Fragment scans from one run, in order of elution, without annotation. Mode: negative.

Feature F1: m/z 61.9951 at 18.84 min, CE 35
peakList <- data.frame(mz = c(60.9919, 61.9872, 61.9952),
  intensity = c(1, 100, 39))

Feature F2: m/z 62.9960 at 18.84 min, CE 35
peakList <- data.frame(mz = c(60.9918, 62.9961),
  intensity = c(1, 100))

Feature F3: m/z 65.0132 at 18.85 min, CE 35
peakList <- data.frame(mz = c(64.0055, 64.9690, 65.0133),
  intensity = c(2, 1, 100))

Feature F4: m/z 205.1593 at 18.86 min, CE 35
peakList <- data.frame(mz = c(74.9926, 76.9901, 82.0397, 136.0506, 148.9611, 162.0668, 163.0618, 178.0612, 189.1277, 205.1593),
  intensity = c(2, 1, 1, 1, 1, 1, 1, 1, 1, 100))

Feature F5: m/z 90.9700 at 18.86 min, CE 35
peakList <- data.frame(mz = c(50.0024, 59.9893, 64.0055, 64.0180, 65.0152, 65.0486, 65.0662, 74.9895, 76.9259, 90.9701),
  intensity = c(10, 1, 1, 2, 1, 1, 1, 8, 1, 100))

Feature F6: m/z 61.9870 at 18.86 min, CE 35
peakList <- data.frame(mz = c(60.9919, 61.9871, 61.9952),
  intensity = c(1, 100, 38))

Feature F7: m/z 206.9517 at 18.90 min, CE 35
peakList <- data.frame(mz = c(74.9925, 126.9038, 132.9832, 140.9646, 148.9608, 188.9405, 206.9518),
  intensity = c(2, 1, 8, 1, 1, 1, 100))

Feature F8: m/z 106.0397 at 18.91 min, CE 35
peakList <- data.frame(mz = c(64.0180, 65.0133, 79.0289, 106.0398),
  intensity = c(12, 15, 1, 100))

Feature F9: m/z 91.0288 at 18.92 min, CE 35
peakList <- data.frame(mz = c(50.0024, 59.9661, 64.0180, 65.0132, 74.9895, 83.0829, 91.0289),
  intensity = c(18, 4, 4, 3, 22, 2, 100))

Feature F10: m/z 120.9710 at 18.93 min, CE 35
peakList <- data.frame(mz = c(94.9918, 120.9712),
  intensity = c(100, 31))

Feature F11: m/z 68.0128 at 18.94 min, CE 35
peakList <- data.frame(mz = c(50.0024, 65.9973, 68.0130),
  intensity = c(37, 3, 100))

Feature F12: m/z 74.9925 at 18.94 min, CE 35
peakList <- data.frame(mz = c(59.9662, 74.9926),
  intensity = c(1, 100))

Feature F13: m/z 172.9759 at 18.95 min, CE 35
peakList <- data.frame(mz = c(65.0133, 74.9926, 90.9701, 91.0290, 132.0557, 132.9832, 146.0349, 154.9589, 172.9761),
  intensity = c(4, 22, 10, 3, 7, 40, 5, 100, 33))

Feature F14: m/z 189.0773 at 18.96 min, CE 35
peakList <- data.frame(mz = c(74.9926, 90.9701, 106.0399, 132.9833, 147.0668, 148.0509, 148.9609, 162.0666, 174.9403, 189.0774),
  intensity = c(17, 8, 8, 8, 7, 7, 100, 6, 12, 6))

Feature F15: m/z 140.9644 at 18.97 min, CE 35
peakList <- data.frame(mz = c(63.9612, 74.9925),
  intensity = c(5, 100))

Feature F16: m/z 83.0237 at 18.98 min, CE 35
peakList <- data.frame(mz = c(56.0003, 65.0133, 68.0003, 83.0238),
  intensity = c(1, 2, 1, 100))

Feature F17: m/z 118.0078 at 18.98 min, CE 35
peakList <- data.frame(mz = c(64.0180, 65.0132, 67.0289, 77.0133, 91.0290, 94.9918, 100.9247),
  intensity = c(15, 12, 3, 8, 12, 100, 8))

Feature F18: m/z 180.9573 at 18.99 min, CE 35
peakList <- data.frame(mz = c(74.9926, 140.9646, 158.9753),
  intensity = c(100, 42, 17))

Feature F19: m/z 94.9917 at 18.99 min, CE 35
peakList <- data.frame(mz = c(58.9707, 76.9688, 94.9918),
  intensity = c(3, 31, 100))

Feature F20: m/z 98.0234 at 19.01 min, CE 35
peakList <- data.frame(mz = c(52.0023, 66.0086, 70.0286, 80.0130, 80.0241, 98.0235),
  intensity = c(2, 3, 4, 3, 2, 100))

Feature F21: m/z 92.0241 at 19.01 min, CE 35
peakList <- data.frame(mz = c(50.0024, 65.0133, 92.0241),
  intensity = c(6, 100, 70))

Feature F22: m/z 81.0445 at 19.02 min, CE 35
peakList <- data.frame(mz = c(64.0180, 65.0133, 81.0446),
  intensity = c(5, 17, 100))

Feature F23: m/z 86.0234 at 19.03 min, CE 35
peakList <- data.frame(mz = c(63.9589, 76.9817, 86.0235),
  intensity = c(3, 3, 100))

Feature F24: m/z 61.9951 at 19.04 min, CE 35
peakList <- data.frame(mz = c(60.9919, 61.9872, 61.9952),
  intensity = c(1, 100, 37))

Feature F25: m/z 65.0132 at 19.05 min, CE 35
peakList <- data.frame(mz = c(64.0055, 65.0133),
  intensity = c(2, 100))

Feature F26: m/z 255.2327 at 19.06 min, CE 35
peakList <- data.frame(mz = c(74.9925, 94.9919, 148.9608, 172.9760, 188.9537, 214.9335, 228.9330, 236.9085, 241.9223, 255.2329),
  intensity = c(2, 1, 2, 2, 1, 1, 1, 1, 2, 100))

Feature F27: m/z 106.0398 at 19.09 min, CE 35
peakList <- data.frame(mz = c(64.0180, 65.0133, 79.0290, 102.9220, 106.0399),
  intensity = c(9, 17, 1, 1, 100))

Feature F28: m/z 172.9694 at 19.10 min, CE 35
peakList <- data.frame(mz = c(65.0133, 74.9925, 90.9701, 132.0556, 132.9832, 146.0350, 154.9588),
  intensity = c(4, 19, 10, 7, 41, 5, 100))

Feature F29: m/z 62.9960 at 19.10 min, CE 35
peakList <- data.frame(mz = c(62.9961),
  intensity = c(100))

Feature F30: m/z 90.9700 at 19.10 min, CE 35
peakList <- data.frame(mz = c(50.0024, 59.0376, 60.0517, 64.0053, 64.0181, 65.0047, 65.0135, 72.0903, 74.9896, 90.9701),
  intensity = c(10, 1, 1, 1, 2, 1, 1, 1, 10, 100))

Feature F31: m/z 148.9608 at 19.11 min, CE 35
peakList <- data.frame(mz = c(74.9926, 106.0399, 148.9609),
  intensity = c(56, 7, 100))

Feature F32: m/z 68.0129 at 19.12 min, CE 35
peakList <- data.frame(mz = c(50.0024, 65.9973, 68.0130),
  intensity = c(37, 4, 100))

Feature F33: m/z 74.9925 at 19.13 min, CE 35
peakList <- data.frame(mz = c(59.9661, 74.9925),
  intensity = c(1, 100))

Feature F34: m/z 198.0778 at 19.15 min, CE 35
peakList <- data.frame(mz = c(65.0133, 74.9926, 106.0398, 130.0401, 132.9832, 144.0557, 157.0511, 171.0668, 172.9762, 198.0775),
  intensity = c(38, 55, 21, 19, 67, 26, 47, 100, 72, 51))

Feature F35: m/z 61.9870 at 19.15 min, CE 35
peakList <- data.frame(mz = c(60.9919, 61.9872, 61.9952),
  intensity = c(1, 100, 39))

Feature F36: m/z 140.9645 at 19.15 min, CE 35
peakList <- data.frame(mz = c(63.9612, 74.9926),
  intensity = c(5, 100))

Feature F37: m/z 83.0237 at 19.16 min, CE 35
peakList <- data.frame(mz = c(56.0004, 65.0133, 65.9973, 83.0238),
  intensity = c(1, 2, 1, 100))

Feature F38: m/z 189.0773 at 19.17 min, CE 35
peakList <- data.frame(mz = c(74.9926, 90.9702, 106.0399, 132.9832, 147.0668, 148.0508, 148.9610, 162.0666, 174.9403, 189.0776),
  intensity = c(18, 7, 8, 7, 12, 9, 100, 9, 9, 11))

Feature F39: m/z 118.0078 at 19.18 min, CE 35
peakList <- data.frame(mz = c(64.0180, 65.0133, 77.0133, 91.0290, 94.9918, 100.9247, 118.0079),
  intensity = c(13, 15, 7, 11, 100, 5, 4))

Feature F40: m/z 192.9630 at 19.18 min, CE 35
peakList <- data.frame(mz = c(74.9926, 82.0398, 94.9919, 151.0614, 152.9166, 152.9539, 152.9827, 174.9645, 190.9738, 192.9626),
  intensity = c(9, 12, 100, 7, 9, 9, 93, 14, 5, 40))

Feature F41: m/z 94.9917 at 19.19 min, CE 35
peakList <- data.frame(mz = c(58.9707, 76.9688, 94.9918),
  intensity = c(3, 31, 100))

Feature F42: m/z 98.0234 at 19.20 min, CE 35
peakList <- data.frame(mz = c(66.0085, 68.0129, 68.0243, 70.0286, 84.0943, 98.0235),
  intensity = c(4, 2, 2, 3, 2, 100))

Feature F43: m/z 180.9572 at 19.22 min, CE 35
peakList <- data.frame(mz = c(74.9926, 140.9647, 158.9753, 180.9572),
  intensity = c(100, 42, 19, 3))

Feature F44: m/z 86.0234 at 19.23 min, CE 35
peakList <- data.frame(mz = c(50.3554, 57.3384, 63.5312, 67.0806, 67.6249, 67.6436, 73.6238, 80.4689, 86.0235),
  intensity = c(4, 4, 4, 4, 5, 5, 4, 5, 100))

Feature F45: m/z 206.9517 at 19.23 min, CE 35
peakList <- data.frame(mz = c(74.9926, 96.0996, 126.9039, 132.9833, 165.0775, 206.9519),
  intensity = c(2, 1, 1, 7, 1, 100))

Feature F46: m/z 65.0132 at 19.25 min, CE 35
peakList <- data.frame(mz = c(64.0055, 65.0133),
  intensity = c(2, 100))

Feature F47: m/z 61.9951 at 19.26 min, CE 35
peakList <- data.frame(mz = c(60.9919, 61.9871, 61.9952),
  intensity = c(1, 100, 39))

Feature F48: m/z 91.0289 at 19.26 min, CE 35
peakList <- data.frame(mz = c(50.0024, 59.9375, 59.9661, 64.0180, 65.0133, 74.9895, 86.0464, 91.0289),
  intensity = c(25, 1, 2, 5, 2, 22, 1, 100))

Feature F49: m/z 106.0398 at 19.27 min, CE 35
peakList <- data.frame(mz = c(63.0560, 64.0180, 65.0133, 79.0289, 102.9222, 106.0399),
  intensity = c(1, 11, 16, 1, 1, 100))

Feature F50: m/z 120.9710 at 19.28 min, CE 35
peakList <- data.frame(mz = c(94.9919, 120.9713),
  intensity = c(100, 30))

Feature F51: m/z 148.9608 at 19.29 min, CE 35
peakList <- data.frame(mz = c(65.9973, 74.9925, 81.0445, 106.0398, 107.0239, 148.9609),
  intensity = c(2, 54, 2, 7, 2, 100))

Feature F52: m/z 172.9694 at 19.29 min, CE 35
peakList <- data.frame(mz = c(65.0133, 74.9926, 90.9702, 91.0289, 119.0241, 131.0816, 132.0556, 132.9833, 146.0350, 154.9589),
  intensity = c(5, 20, 10, 4, 4, 14, 9, 43, 8, 100))

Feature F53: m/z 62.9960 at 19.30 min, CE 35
peakList <- data.frame(mz = c(60.9919, 62.9961),
  intensity = c(1, 100))

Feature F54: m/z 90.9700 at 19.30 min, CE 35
peakList <- data.frame(mz = c(50.0024, 56.0719, 59.9660, 64.0180, 67.8869, 74.9895, 90.9701),
  intensity = c(12, 1, 1, 2, 1, 9, 100))

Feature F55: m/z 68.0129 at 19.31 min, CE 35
peakList <- data.frame(mz = c(50.0024, 65.9973, 68.0130),
  intensity = c(37, 3, 100))

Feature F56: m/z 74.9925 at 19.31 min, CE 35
peakList <- data.frame(mz = c(59.9661, 74.9926),
  intensity = c(1, 100))

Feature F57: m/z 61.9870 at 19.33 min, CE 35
peakList <- data.frame(mz = c(60.9919, 61.9872, 61.9952),
  intensity = c(1, 100, 40))

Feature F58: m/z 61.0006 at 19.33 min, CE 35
peakList <- data.frame(mz = c(60.9919),
  intensity = c(100))

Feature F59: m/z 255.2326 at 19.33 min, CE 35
peakList <- data.frame(mz = c(74.9925, 148.9609, 172.9758, 192.9512, 214.9331, 215.9431, 228.9333, 236.9084, 241.9231, 255.2329),
  intensity = c(2, 2, 1, 1, 1, 1, 2, 2, 1, 100))

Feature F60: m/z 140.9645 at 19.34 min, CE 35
peakList <- data.frame(mz = c(63.9613, 74.9926),
  intensity = c(4, 100))

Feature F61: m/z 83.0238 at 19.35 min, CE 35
peakList <- data.frame(mz = c(65.0133, 65.9974, 68.0004, 83.0238),
  intensity = c(2, 1, 1, 100))

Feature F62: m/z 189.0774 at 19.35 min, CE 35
peakList <- data.frame(mz = c(74.9925, 82.0399, 106.0398, 132.9833, 147.0667, 148.0506, 148.9609, 162.0664, 174.9403, 189.0777),
  intensity = c(21, 6, 10, 8, 9, 6, 100, 6, 9, 6))

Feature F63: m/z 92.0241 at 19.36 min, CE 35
peakList <- data.frame(mz = c(50.0024, 65.0133, 92.0242),
  intensity = c(7, 100, 67))

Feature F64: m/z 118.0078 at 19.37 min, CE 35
peakList <- data.frame(mz = c(64.0180, 65.0132, 77.0133, 91.0289, 94.9918, 100.9248),
  intensity = c(17, 12, 9, 14, 100, 5))

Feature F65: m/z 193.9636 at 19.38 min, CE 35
peakList <- data.frame(mz = c(61.9871, 94.9918, 98.0348, 101.0237, 152.0823, 153.9835, 154.9588, 167.0356, 180.8026, 193.9635),
  intensity = c(93, 100, 22, 24, 20, 81, 51, 45, 21, 84))

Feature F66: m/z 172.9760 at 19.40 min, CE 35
peakList <- data.frame(mz = c(65.0133, 74.9926, 90.9701, 119.0240, 131.0815, 132.0557, 132.9833, 146.0350, 154.9589, 172.9761),
  intensity = c(6, 21, 11, 5, 49, 10, 39, 11, 100, 37))

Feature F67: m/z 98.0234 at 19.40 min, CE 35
peakList <- data.frame(mz = c(66.0086, 70.0286, 76.9105, 80.0130, 80.0242, 98.0236),
  intensity = c(4, 5, 2, 2, 3, 100))

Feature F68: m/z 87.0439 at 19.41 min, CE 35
peakList <- data.frame(mz = c(55.4844, 55.6313, 57.4205, 57.8459, 67.3666, 67.7023, 80.4473, 84.3274, 87.0439),
  intensity = c(4, 4, 4, 5, 5, 5, 4, 5, 100))

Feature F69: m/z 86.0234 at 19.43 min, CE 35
peakList <- data.frame(mz = c(50.3926, 52.7791, 54.9706, 62.8884, 64.6803, 67.5106, 73.6293, 86.0235),
  intensity = c(4, 4, 4, 4, 4, 4, 5, 100))

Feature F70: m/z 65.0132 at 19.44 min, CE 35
peakList <- data.frame(mz = c(64.0055, 65.0133),
  intensity = c(2, 100))

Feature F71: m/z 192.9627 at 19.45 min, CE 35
peakList <- data.frame(mz = c(74.9926, 82.0399, 94.9918, 134.0350, 152.9166, 152.9541, 152.9827, 166.0613, 174.9647, 192.9626),
  intensity = c(7, 9, 90, 5, 7, 6, 100, 7, 6, 30))

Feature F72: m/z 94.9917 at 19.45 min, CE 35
peakList <- data.frame(mz = c(58.9707, 76.9688, 94.9918),
  intensity = c(2, 29, 100))

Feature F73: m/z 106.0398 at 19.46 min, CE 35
peakList <- data.frame(mz = c(64.0181, 65.0133, 102.9221, 106.0399),
  intensity = c(10, 14, 1, 100))

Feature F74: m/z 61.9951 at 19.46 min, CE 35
peakList <- data.frame(mz = c(60.9919, 61.9872, 61.9952),
  intensity = c(1, 100, 39))

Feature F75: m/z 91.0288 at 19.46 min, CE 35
peakList <- data.frame(mz = c(50.0024, 59.9661, 62.0888, 62.9315, 64.0055, 64.0180, 74.9895, 91.0289),
  intensity = c(23, 3, 1, 1, 2, 3, 15, 100))

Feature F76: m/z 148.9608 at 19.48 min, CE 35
peakList <- data.frame(mz = c(65.0133, 74.9926, 81.0446, 106.0398, 148.9609),
  intensity = c(2, 61, 2, 7, 100))

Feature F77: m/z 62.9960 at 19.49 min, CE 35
peakList <- data.frame(mz = c(60.9919, 62.9961),
  intensity = c(1, 100))

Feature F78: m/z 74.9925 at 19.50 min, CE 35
peakList <- data.frame(mz = c(59.9661, 74.9926),
  intensity = c(1, 100))

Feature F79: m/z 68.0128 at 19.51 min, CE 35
peakList <- data.frame(mz = c(50.0024, 65.9973, 68.0130),
  intensity = c(39, 2, 100))

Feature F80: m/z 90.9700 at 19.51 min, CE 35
peakList <- data.frame(mz = c(50.0024, 57.9313, 59.9661, 64.0180, 74.9896, 77.0078, 90.9702),
  intensity = c(7, 1, 1, 1, 9, 1, 100))

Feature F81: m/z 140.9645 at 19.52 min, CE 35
peakList <- data.frame(mz = c(63.9612, 74.9926),
  intensity = c(6, 100))

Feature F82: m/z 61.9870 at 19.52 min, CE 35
peakList <- data.frame(mz = c(60.9919, 61.9872, 61.9952),
  intensity = c(1, 100, 38))

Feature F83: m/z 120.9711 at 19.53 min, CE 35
peakList <- data.frame(mz = c(94.9918, 120.9712),
  intensity = c(100, 29))

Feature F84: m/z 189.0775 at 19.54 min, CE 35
peakList <- data.frame(mz = c(74.9926, 106.0399, 120.0556, 132.9834, 147.0668, 148.0506, 148.9610, 162.0665, 174.9403, 189.0776),
  intensity = c(17, 11, 7, 8, 11, 9, 100, 8, 10, 9))

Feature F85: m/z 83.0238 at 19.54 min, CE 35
peakList <- data.frame(mz = c(65.0133, 83.0239),
  intensity = c(2, 100))

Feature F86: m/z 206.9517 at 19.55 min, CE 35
peakList <- data.frame(mz = c(74.9926, 126.9039, 132.9834, 140.9644, 148.0507, 188.9414, 206.9521),
  intensity = c(2, 1, 7, 1, 1, 1, 100))

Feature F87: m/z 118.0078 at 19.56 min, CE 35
peakList <- data.frame(mz = c(64.0181, 65.0133, 77.0132, 91.0289, 94.9918, 100.9247),
  intensity = c(12, 11, 6, 13, 100, 6))

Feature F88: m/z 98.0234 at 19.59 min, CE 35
peakList <- data.frame(mz = c(66.0086, 70.0287, 80.0130, 80.0243, 89.0410, 98.0236),
  intensity = c(5, 2, 2, 2, 2, 100))

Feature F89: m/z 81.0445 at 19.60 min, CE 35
peakList <- data.frame(mz = c(56.9172, 64.0180, 64.9184, 64.9245, 65.0133, 81.0446),
  intensity = c(1, 5, 1, 1, 16, 100))

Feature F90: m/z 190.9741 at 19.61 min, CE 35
peakList <- data.frame(mz = c(76.9901, 90.9701, 106.0399, 108.0555, 132.9832, 148.0505, 150.9583, 164.9386, 168.9603, 190.9742),
  intensity = c(2, 6, 2, 2, 2, 2, 8, 18, 16, 100))

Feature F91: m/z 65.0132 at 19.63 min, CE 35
peakList <- data.frame(mz = c(64.0055, 65.0133),
  intensity = c(2, 100))

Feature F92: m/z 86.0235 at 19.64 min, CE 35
peakList <- data.frame(mz = c(57.4387, 64.8485, 73.3595, 73.5051, 73.5458, 80.8126, 86.0235),
  intensity = c(5, 6, 4, 5, 5, 5, 100))

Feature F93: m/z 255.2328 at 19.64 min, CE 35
peakList <- data.frame(mz = c(74.9925, 148.9611, 188.9537, 192.9506, 221.7427, 221.7544, 228.0890, 236.9088, 241.9221, 255.2328),
  intensity = c(2, 2, 1, 1, 1, 1, 1, 1, 1, 100))

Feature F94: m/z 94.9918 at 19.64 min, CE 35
peakList <- data.frame(mz = c(58.9707, 76.9688, 94.9918),
  intensity = c(3, 29, 100))

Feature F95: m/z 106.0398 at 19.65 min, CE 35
peakList <- data.frame(mz = c(64.0181, 65.0133, 79.0289, 106.0399),
  intensity = c(11, 16, 1, 100))

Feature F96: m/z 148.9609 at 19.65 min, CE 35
peakList <- data.frame(mz = c(74.9926, 106.0397, 148.9609),
  intensity = c(58, 6, 100))

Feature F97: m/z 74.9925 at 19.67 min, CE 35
peakList <- data.frame(mz = c(59.9661, 74.9926),
  intensity = c(1, 100))

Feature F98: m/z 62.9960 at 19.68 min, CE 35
peakList <- data.frame(mz = c(60.9919, 62.9961),
  intensity = c(1, 100))

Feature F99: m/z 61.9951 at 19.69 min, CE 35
peakList <- data.frame(mz = c(60.9919, 61.9872, 61.9952),
  intensity = c(1, 100, 40))

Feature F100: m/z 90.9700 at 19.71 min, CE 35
peakList <- data.frame(mz = c(50.0024, 64.0180, 65.0133, 74.9896, 90.9701),
  intensity = c(9, 2, 1, 8, 100))

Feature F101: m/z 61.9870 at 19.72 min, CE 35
peakList <- data.frame(mz = c(60.9919, 61.9871, 61.9952),
  intensity = c(1, 100, 40))

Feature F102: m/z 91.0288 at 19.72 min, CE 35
peakList <- data.frame(mz = c(50.0024, 59.9661, 64.0053, 64.0180, 65.0133, 65.0527, 74.9895, 91.0289),
  intensity = c(22, 2, 2, 5, 2, 1, 21, 100))

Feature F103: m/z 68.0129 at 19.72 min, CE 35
peakList <- data.frame(mz = c(50.0024, 65.9973, 68.0129),
  intensity = c(38, 3, 100))

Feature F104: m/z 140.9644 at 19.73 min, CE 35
peakList <- data.frame(mz = c(63.9612, 74.9926),
  intensity = c(6, 100))

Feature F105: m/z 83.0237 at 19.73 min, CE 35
peakList <- data.frame(mz = c(56.0004, 65.0133, 68.0004, 83.0238),
  intensity = c(1, 2, 1, 100))

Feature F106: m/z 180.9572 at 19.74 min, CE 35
peakList <- data.frame(mz = c(74.9926, 140.9646, 158.9753, 180.9574),
  intensity = c(100, 44, 15, 5))

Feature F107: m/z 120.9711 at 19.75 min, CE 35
peakList <- data.frame(mz = c(94.9918, 120.9711),
  intensity = c(100, 29))

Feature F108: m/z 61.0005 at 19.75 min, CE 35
peakList <- data.frame(mz = c(60.9918),
  intensity = c(100))

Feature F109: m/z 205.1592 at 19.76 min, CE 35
peakList <- data.frame(mz = c(56.9945, 74.9925, 76.9900, 82.0397, 148.9606, 163.0611, 164.0459, 178.0614, 189.1279, 205.1592),
  intensity = c(1, 2, 1, 1, 1, 1, 1, 1, 1, 100))

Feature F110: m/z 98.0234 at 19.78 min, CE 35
peakList <- data.frame(mz = c(66.0087, 70.0286, 70.9615, 71.1048, 98.0235),
  intensity = c(3, 3, 2, 2, 100))

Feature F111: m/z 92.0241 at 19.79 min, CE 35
peakList <- data.frame(mz = c(50.0024, 65.0133, 92.0241),
  intensity = c(7, 100, 63))

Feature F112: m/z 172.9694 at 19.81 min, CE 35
peakList <- data.frame(mz = c(74.9926, 90.9701, 131.0815, 132.0557, 132.9833, 146.0349, 154.9589, 156.0770),
  intensity = c(13, 7, 100, 4, 24, 3, 64, 4))

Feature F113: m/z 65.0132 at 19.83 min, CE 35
peakList <- data.frame(mz = c(64.0054, 65.0133),
  intensity = c(2, 100))

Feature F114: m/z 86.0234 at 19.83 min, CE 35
peakList <- data.frame(mz = c(58.9831, 59.0126, 60.0294, 68.0128, 86.0235),
  intensity = c(3, 4, 4, 5, 100))

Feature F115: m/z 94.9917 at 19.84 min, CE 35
peakList <- data.frame(mz = c(58.9707, 76.9688, 94.9918),
  intensity = c(3, 29, 100))

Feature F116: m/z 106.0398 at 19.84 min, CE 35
peakList <- data.frame(mz = c(64.0180, 65.0133, 79.0289, 102.9222, 106.0399),
  intensity = c(11, 18, 1, 1, 100))

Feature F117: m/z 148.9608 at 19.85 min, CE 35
peakList <- data.frame(mz = c(65.0132, 74.9925, 106.0399, 148.9609),
  intensity = c(2, 60, 4, 100))

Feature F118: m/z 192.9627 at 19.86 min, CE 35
peakList <- data.frame(mz = c(74.9926, 82.0399, 94.9919, 151.0614, 152.9165, 152.9541, 152.9827, 174.9645, 190.9750, 192.9627),
  intensity = c(9, 14, 100, 8, 6, 10, 94, 14, 6, 36))

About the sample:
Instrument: Q Exactive
Study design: Stable-isotope probing of natural marine microbial communities from Puget Sound seawater spiked with 13C7,15N-labelled homarine. Particulate samples were collected over a time course (0 to 96 hours) to track homarine degradation products, with unamended seawater as control.
Preparation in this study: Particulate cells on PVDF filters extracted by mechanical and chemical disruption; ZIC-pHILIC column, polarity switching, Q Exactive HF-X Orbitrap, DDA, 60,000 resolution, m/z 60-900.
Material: standard mix of compounds in water
Run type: standard
Method: HILIC negative mode DDA
Sample: chromatography: HILIC; SeQuant ZIC- pHILIC (150 x 2.1mm,5um)
Study: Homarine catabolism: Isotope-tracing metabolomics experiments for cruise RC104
